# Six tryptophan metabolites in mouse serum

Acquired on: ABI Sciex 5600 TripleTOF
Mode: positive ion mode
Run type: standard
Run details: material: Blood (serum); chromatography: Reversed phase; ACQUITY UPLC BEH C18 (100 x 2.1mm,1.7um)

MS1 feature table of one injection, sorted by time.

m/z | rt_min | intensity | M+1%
120.9686 | 11.21 | 6.3e1 | -
182.9844 | 11.21 | 6.3e1 | -
349.1909 | 11.25 | 3.7e2 | -
149.0227 | 11.25 | 3.1e2 | -
153.1276 | 11.25 | 2.7e2 | -
279.0924 | 11.25 | 2.6e2 | -
337.1090 | 11.25 | 2.4e2 | -
336.1284 | 11.25 | 2.1e2 | -
395.1677 | 11.25 | 2.0e2 | -
393.2071 | 11.25 | 2.0e2 | -
239.0888 | 11.25 | 1.7e2 | -
295.1524 | 11.25 | 1.5e2 | -
233.0804 | 11.25 | 1.4e2 | -
275.1645 | 11.25 | 1.3e2 | -
237.1487 | 11.25 | 1.3e2 | -
291.1548 | 11.25 | 1.2e2 | -
123.9653 | 11.25 | 1.2e2 | -
158.1526 | 11.25 | 8.3e1 | -
239.1640 | 11.25 | 8.0e1 | -
59.0488 | 11.25 | 5.1e1 | -
352.2304 | 11.29 | 1.1e2 | -
271.0947 | 11.33 | 7.0e2 | -
55.0097 | 11.33 | 3.0e2 | -
447.2929 | 11.37 | 4.1e2 | -
294.1713 | 11.37 | 2.3e2 | -
299.1460 | 11.37 | 1.7e2 | -
192.1373 | 11.37 | 1.6e2 | -
425.3108 | 11.37 | 1.6e2 | -
203.1066 | 11.37 | 1.3e2 | -
305.1584 | 11.41 | 2.2e2 | -
425.1695 | 11.41 | 1.7e2 | -
299.1151 | 11.41 | 1.6e2 | -
442.3372 | 11.41 | 1.5e2 | -
296.8605 | 11.41 | 1.3e2 | -
316.1812 | 11.41 | 9.6e1 | -
390.2559 | 11.41 | 9.4e1 | -
200.0976 | 11.41 | 8.9e1 | -
247.8936 | 11.41 | 8.7e1 | -
321.2035 | 11.41 | 5.6e1 | -
351.2364 | 11.45 | 5.1e2 | -
397.1820 | 11.45 | 3.9e2 | -
481.2606 | 11.45 | 3.8e2 | -
82.9965 | 11.45 | 3.7e2 | -
333.2049 | 11.45 | 2.4e2 | -
275.1244 | 11.45 | 2.3e2 | -
151.1106 | 11.45 | 2.1e2 | -
409.2772 | 11.45 | 2.1e2 | -
215.0891 | 11.45 | 2.0e2 | -
297.1022 | 11.45 | 1.9e2 | -
83.9403 | 11.45 | 1.8e2 | -
249.1849 | 11.45 | 1.6e2 | -
301.1408 | 11.45 | 1.4e2 | -
130.1593 | 11.45 | 1.4e2 | -
373.0998 | 11.45 | 1.3e2 | -
233.0767 | 11.45 | 1.3e2 | -
287.1499 | 11.45 | 1.2e2 | -
441.2090 | 11.45 | 1.2e2 | -
140.9605 | 11.45 | 9.0e1 | -
215.1253 | 11.48 | 6.4e2 | -
145.9292 | 11.48 | 3.5e2 | -
275.8891 | 11.48 | 3.5e2 | -
227.0890 | 11.48 | 3.2e2 | -
475.2891 | 11.48 | 3.1e2 | -
157.0831 | 11.48 | 2.6e2 | -
299.1830 | 11.48 | 2.5e2 | -
307.1894 | 11.48 | 2.4e2 | -
309.2271 | 11.48 | 2.2e2 | -
373.1815 | 11.48 | 2.1e2 | -
253.9094 | 11.48 | 2.0e2 | -
395.2630 | 11.48 | 1.9e2 | -
223.1302 | 11.48 | 1.6e2 | -
102.0911 | 11.48 | 1.5e2 | -
179.1045 | 11.48 | 1.3e2 | -
525.3611 | 11.48 | 1.2e2 | -
505.3333 | 11.48 | 1.1e2 | -
115.0747 | 11.48 | 1.0e2 | -
109.1005 | 11.48 | 1.0e2 | -
261.1322 | 11.52 | 1.5e2 | -
169.1219 | 11.52 | 6.4e1 | -
251.1254 | 11.56 | 1.1e2 | -
75.0436 | 11.56 | 6.0e1 | -
305.1290 | 11.60 | 8.6e2 | -
259.1211 | 11.60 | 3.8e2 | -
399.2012 | 11.60 | 2.7e2 | -
130.0641 | 11.60 | 2.3e2 | -
323.1474 | 11.60 | 1.5e2 | -
201.0732 | 11.60 | 1.0e2 | -
122.9636 | 11.64 | 8.2e2 | -
303.1143 | 11.64 | 3.5e2 | -
236.9386 | 11.64 | 3.2e2 | -
807.5663 | 11.64 | 3.1e2 | -
393.2079 | 11.64 | 3.0e2 | -
133.9285 | 11.64 | 2.7e2 | -
321.1355 | 11.64 | 2.4e2 | -
253.1801 | 11.64 | 2.2e2 | -
195.0999 | 11.64 | 1.9e2 | -
387.1986 | 11.64 | 1.9e2 | -
193.1217 | 11.64 | 1.7e2 | -
396.2592 | 11.64 | 1.6e2 | -
113.9469 | 11.64 | 1.6e2 | -
